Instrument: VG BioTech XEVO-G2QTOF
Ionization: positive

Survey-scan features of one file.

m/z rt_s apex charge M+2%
213.060 78 6.9e2 - -
263.090 78 3.9e2 - -
146.091 79 3.9e2 - -
130.967 80 3.5e2 - -
135.946 80 4.6e2 - -
146.094 80 8.7e2 - -
128.951 80 4.2e2 - -
157.013 81 4.4e2 - -
263.086 81 4.0e2 - -
130.087 81 5.1e2 - -
212.063 82 3.9e2 - -
186.957 82 3.6e2 - -
129.018 83 3.5e2 - -
158.961 83 7.0e2 - -
163.939 83 3.8e2 - -
128.950 83 4.4e2 - -
344.089 84 5.5e2 - -
263.091 84 3.6e2 - -
344.081 85 3.8e2 - -
118.036 85 4.9e2 - -
158.963 85 6.3e2 - -
118.032 85 6.2e2 - -
344.086 85 3.7e2 - -
158.961 86 6.0e2 - -
201.956 86 3.8e2 - -
348.074 87 6.9e2 - -
263.088 87 3.9e2 - -
303.139 87 5.7e2 - -
158.966 87 3.8e2 - -
136.062 88 4.7e2 - -
135.945 88 3.7e2 - -
158.958 88 4.8e2 - -
303.135 88 6.4e2 - -
158.962 89 5.6e2 - -
186.960 90 3.5e2 - -
150.058 90 1.0e3 - -
348.072 91 1.0e3 - -
281.051 91 4.0e2 - -
116.071 91 5.4e2 - -
169.035 91 6.3e2 - -
128.951 92 3.6e2 - -
196.046 92 5.4e2 - -
348.066 92 3.8e2 - -
113.964 93 4.4e2 - -
201.957 93 6.4e2 - -
169.035 93 4.6e2 - -
129.020 94 5.3e2 - -
139.001 96 5.1e2 - -
186.956 96 3.8e2 - -
201.956 97 1.0e3 - -
182.084 97 4.1e2 - -
221.085 97 3.9e2 - -
84.044 98 3.6e2 - -
182.080 98 7.1e2 - -
121.065 99 3.7e2 - -
263.089 99 4.0e2 - -
233.946 99 4.4e2 - -
205.952 100 5.4e2 - -
113.964 100 5.0e2 - -
256.964 100 4.7e2 - -
285.940 100 5.1e2 - -
358.100 101 4.9e2 - -
116.071 101 4.8e2 - -
303.951 101 1.0e3 - -
164.074 101 4.0e2 - -
393.986 102 5.2e2 - -
117.019 102 7.1e2 - -
205.950 102 5.6e2 - -
196.054 102 7.2e2 - -
361.957 102 6.5e2 1 -
147.045 102 4.0e2 - -
113.964 103 5.4e2 - -
285.939 103 7.3e2 - -
358.095 103 4.8e2 - -
303.955 103 8.6e2 1 -
233.945 104 5.8e2 - -
285.941 104 5.9e2 - -
233.949 104 3.6e2 - -
158.963 104 3.8e2 - -
131.055 105 4.4e2 - -
147.042 105 4.7e2 - -
358.103 105 4.9e2 - -
271.968 105 4.2e2 - -
123.046 106 4.0e2 - -
227.975 106 3.8e2 - -
201.956 106 7.4e2 - -
157.014 106 8.2e2 - -
285.942 106 7.6e2 - -
256.964 106 4.1e2 - -
131.051 106 3.5e2 - -
393.986 106 6.9e2 - -
281.053 106 3.7e2 - -
111.008 107 6.9e2 - -
166.059 107 4.6e2 - -
361.956 107 6.7e2 - -
198.042 107 3.9e2 - -
183.085 107 3.8e2 - -
228.969 107 9.2e2 - -
147.046 107 4.7e2 - -
233.946 107 4.1e2 - -
205.951 108 6.4e2 - -
271.964 108 3.9e2 - -
123.044 108 5.1e2 - -
411.010 108 3.8e2 - -
285.938 108 8.7e2 - -
256.963 109 6.5e2 - -
188.950 109 5.0e2 - -
201.960 109 3.7e2 - -
228.967 109 9.8e2 - -
116.070 109 4.2e2 - -
121.064 109 3.7e2 - -
233.949 109 5.3e2 - -
131.053 109 4.4e2 - -
205.953 109 5.7e2 - -
361.954 110 5.0e2 - -
213.968 110 3.8e2 - -
285.942 110 8.4e2 - -
411.007 110 3.7e2 - -
233.946 110 4.7e2 - -
158.961 110 3.8e2 - -
197.050 110 3.6e2 - -
113.963 110 4.1e2 - -
147.043 111 5.2e2 - -
285.939 111 4.4e2 - -
796.150 112 3.6e2 - -
491.974 112 5.4e2 - -
325.076 112 8.9e2 - -
396.056 112 4.9e2 - -
164.072 112 4.3e2 - -
686.013 112 3.9e2 - -
229.155 112 6.6e2 - -
396.048 112 4.2e2 - -
275.997 112 3.5e2 - -
129.061 112 5.9e2 - -
87.027 112 7.0e2 - -
276.005 112 4.1e2 - -
129.059 113 8.0e2 - -
98.061 113 5.1e2 - -
123.047 113 4.0e2 - -
795.161 113 9.5e2 - -
199.047 113 3.6e2 - -
795.137 113 5.8e2 1 -
84.045 113 4.4e2 - -
619.120 113 7.7e2 - -
229.156 113 6.2e2 - -
129.037 113 8.9e2 - -
491.981 113 5.4e2 1 -
438.056 113 4.6e2 - -
928.033 113 3.7e2 - -
137.077 113 3.6e2 - -
124.039 113 5.4e2 - -
619.146 114 7.1e2 - -
491.973 114 4.8e2 - -
128.073 114 4.3e2 - -
141.960 114 4.0e2 - -
211.067 114 3.9e2 - -
173.140 114 6.9e2 - -
173.144 114 6.7e2 - -
539.174 114 6.8e2 1 -
242.158 114 3.9e2 - -
145.052 114 3.8e2 - -
152.071 114 4.8e2 - -
130.968 114 3.9e2 - -
141.958 114 4.3e2 - -
245.075 114 4.1e2 - -
166.076 114 4.6e2 - -
214.126 114 4.0e2 - -
116.071 115 5.6e2 - -
286.085 115 5.3e2 - -
248.115 115 5.7e2 1 -
145.049 115 4.5e2 - -
129.020 115 4.4e2 - -
188.091 115 4.3e2 - -
127.040 115 5.1e2 - -
138.090 115 6.6e2 - -
470.110 115 5.1e2 - -
381.043 115 4.8e2 - -
166.073 115 7.1e2 1 -
410.047 115 4.1e2 - -
170.082 115 4.5e2 - -
113.964 115 3.7e2 - -
333.139 115 5.1e2 1 -
145.052 116 4.8e2 - -
333.994 116 4.7e2 - -
328.128 116 3.5e2 - -
322.033 116 7.5e2 - -
358.106 116 6.8e2 - -
221.091 116 4.7e2 - -
314.122 116 3.8e2 - -
167.062 116 3.6e2 - -
406.215 116 3.5e2 - -
470.104 116 6.6e2 - -
323.044 116 5.1e2 - -
170.050 116 4.0e2 - -
101.024 116 9.7e2 - -
381.048 116 9.0e2 1 -
380.040 116 7.2e2 - -
214.126 116 5.1e2 - -
322.037 116 4.5e2 - -
175.087 116 6.0e2 - -
613.158 116 3.8e2 - -
145.052 116 4.4e2 - -
230.984 116 4.2e2 - -
355.080 116 3.9e2 - -
138.092 117 1.0e3 1 -
400.221 117 4.5e2 - -
182.988 117 4.2e2 - -
278.126 117 4.0e2 - -
141.960 117 3.6e2 - -
289.974 117 3.9e2 - -
122.069 117 6.6e2 - -
229.157 117 5.0e2 - -
307.079 117 5.5e2 - -
142.051 117 4.0e2 - -
200.131 117 5.0e2 - -
176.093 118 4.9e2 - -
372.113 118 3.8e2 - -
286.093 118 4.9e2 - -
137.066 118 7.6e2 - -
229.153 118 3.8e2 - -
182.085 118 4.0e2 - -
307.086 118 4.4e2 - -
170.045 118 3.8e2 - -
286.089 119 6.0e2 - -
200.129 119 6.1e2 - -
137.045 119 3.7e2 - -
130.968 119 3.6e2 - -
170.047 119 5.4e2 - -
284.100 119 4.1e2 - -
286.100 119 4.2e2 - -
286.095 120 5.7e2 - -
137.048 120 3.7e2 - -
229.158 120 4.6e2 - -
425.027 120 4.6e2 - -
212.059 120 4.2e2 - -
583.180 120 3.7e2 1 -
137.064 121 8.8e2 - -
160.081 121 7.4e2 - -
137.047 121 4.9e2 - -
142.068 121 3.8e2 - -
87.101 121 6.0e2 - -
196.060 121 3.7e2 - -
583.167 121 1.0e3 - -
154.051 121 5.0e2 - -
229.151 121 3.5e2 - -
213.124 121 5.6e2 - -
558.278 122 4.3e2 - -
373.122 122 4.1e2 - -
286.095 122 7.5e2 - -
558.272 122 3.9e2 - -
229.156 122 4.5e2 - -
558.284 123 5.2e2 - -
276.143 123 5.9e2 - -
140.034 123 3.8e2 - -
186.960 124 6.8e2 - -
130.968 124 5.0e2 - -
181.089 124 4.5e2 - -
276.144 124 6.2e2 - -
140.034 124 4.7e2 - -
202.108 124 3.7e2 - -
254.160 125 5.6e2 - -
229.155 125 7.3e2 - -
169.978 125 4.3e2 - -
130.051 125 4.2e2 - -
342.142 125 5.9e2 - -
128.954 125 5.0e2 - -
307.084 125 4.0e2 - -
113.965 125 3.9e2 - -
149.063 125 5.4e2 - -
169.976 125 3.9e2 - -
181.088 125 4.7e2 1 -
182.985 127 7.2e2 - -
130.966 127 5.6e2 - -
178.053 127 4.2e2 - -
116.071 127 4.6e2 - -
141.959 127 6.4e2 - -
124.040 127 9.9e2 - -
254.162 127 8.7e2 - -
186.957 127 6.8e2 - -
153.041 127 6.7e2 - -
286.090 127 3.6e2 - -
178.048 127 3.6e2 - -
285.084 128 3.7e2 - -
221.093 128 9.7e2 - -
297.101 128 9.0e2 - -
130.048 128 4.1e2 - -
253.124 128 3.8e2 - -
175.087 128 7.9e2 - -
180.094 128 3.7e2 - -
130.968 128 5.0e2 - -
97.029 128 3.7e2 - -
163.060 129 7.2e2 - -
166.085 129 3.7e2 - -
303.085 129 5.2e2 - -
211.098 129 4.6e2 - -
582.162 129 9.4e2 - -
178.125 129 8.9e2 - -
287.109 129 4.7e2 - -
286.097 130 7.1e2 - -
85.029 130 6.1e2 - -
318.041 130 7.6e2 - -
325.114 130 6.0e2 - -
582.172 130 4.5e2 - -
233.983 130 1.0e3 - -
127.039 130 1.0e3 - -
307.085 131 6.0e2 - -
169.976 131 4.3e2 - -
154.991 131 3.9e2 - -
129.055 131 3.6e2 - -
144.069 131 6.3e2 - -
186.960 131 4.9e2 - -
169.978 131 5.2e2 - -
120.080 131 4.3e2 - -
307.079 131 4.2e2 - -
116.070 132 5.1e2 - -
145.052 132 3.7e2 - -
128.951 133 6.7e2 - -
181.066 133 5.3e2 - -
182.986 133 6.8e2 - -
154.990 133 3.6e2 - -
130.965 133 5.0e2 - -
169.975 133 4.2e2 - -
130.967 134 6.9e2 - -
141.960 134 6.2e2 - -
217.156 134 3.6e2 - -
112.076 134 3.7e2 - -
227.076 134 9.6e2 - -
186.957 134 9.8e2 - -
210.050 134 6.2e2 - -
139.039 135 3.9e2 - -
191.034 135 7.8e2 - -
130.054 135 3.5e2 - -
167.033 135 3.9e2 - -
192.065 135 1.0e3 - -
181.068 135 6.7e2 - -
208.062 135 6.7e2 - -
210.048 135 6.0e2 - -
191.041 136 4.4e2 - -
146.063 136 5.5e2 - -
498.141 136 5.2e2 - -
145.050 136 3.8e2 - -
165.058 136 7.9e2 - -
163.061 136 5.0e2 - -
211.081 136 4.2e2 - -
498.132 136 4.1e2 - -
279.091 136 6.6e2 - -
144.066 136 5.5e2 - -
256.998 136 5.0e2 - -
438.087 136 3.8e2 - -
336.048 136 3.8e2 - -
302.126 136 6.9e2 - -
508.204 136 6.1e2 - -
127.039 136 4.0e2 - -
174.094 136 4.3e2 - -
321.097 137 1.0e3 - -
174.969 137 4.2e2 - -
119.053 137 3.8e2 - -
328.195 137 3.7e2 - -
166.088 137 4.4e2 - -
224.078 137 7.9e2 - -
141.960 137 4.5e2 - -
386.130 137 3.5e2 - -
121.086 137 6.3e2 - -
305.118 137 6.2e2 - -
336.052 137 4.5e2 - -
138.053 137 3.8e2 - -
302.123 137 5.6e2 - -
169.976 137 3.9e2 - -
305.121 138 6.3e2 - -
321.097 138 1.0e3 1 -
224.080 138 4.7e2 - -
164.073 138 4.3e2 - -
125.024 139 3.9e2 - -
302.128 139 5.3e2 - -
130.050 139 4.3e2 - -
143.036 139 3.7e2 - -
407.157 139 5.5e2 - -
204.082 139 6.8e2 - -
138.055 139 6.2e2 - -
118.086 139 3.8e2 - -
141.959 140 5.6e2 - -
206.085 140 4.8e2 - -
113.963 140 3.7e2 - -
116.069 140 4.3e2 - -
131.051 141 7.2e2 - -
394.205 141 3.5e2 - -
178.050 141 6.0e2 - -
302.123 141 5.5e2 - -
281.106 141 4.1e2 1 -
107.049 142 6.6e2 - -
454.161 142 4.2e2 - -
454.172 142 1.0e3 - -
209.083 142 3.8e2 - -
320.134 143 4.0e2 - -
128.951 143 3.9e2 - -
178.050 143 7.7e2 - -
107.050 143 9.4e2 1 -
186.955 143 5.8e2 - -
284.111 143 4.6e2 - -
485.201 143 3.8e2 - -
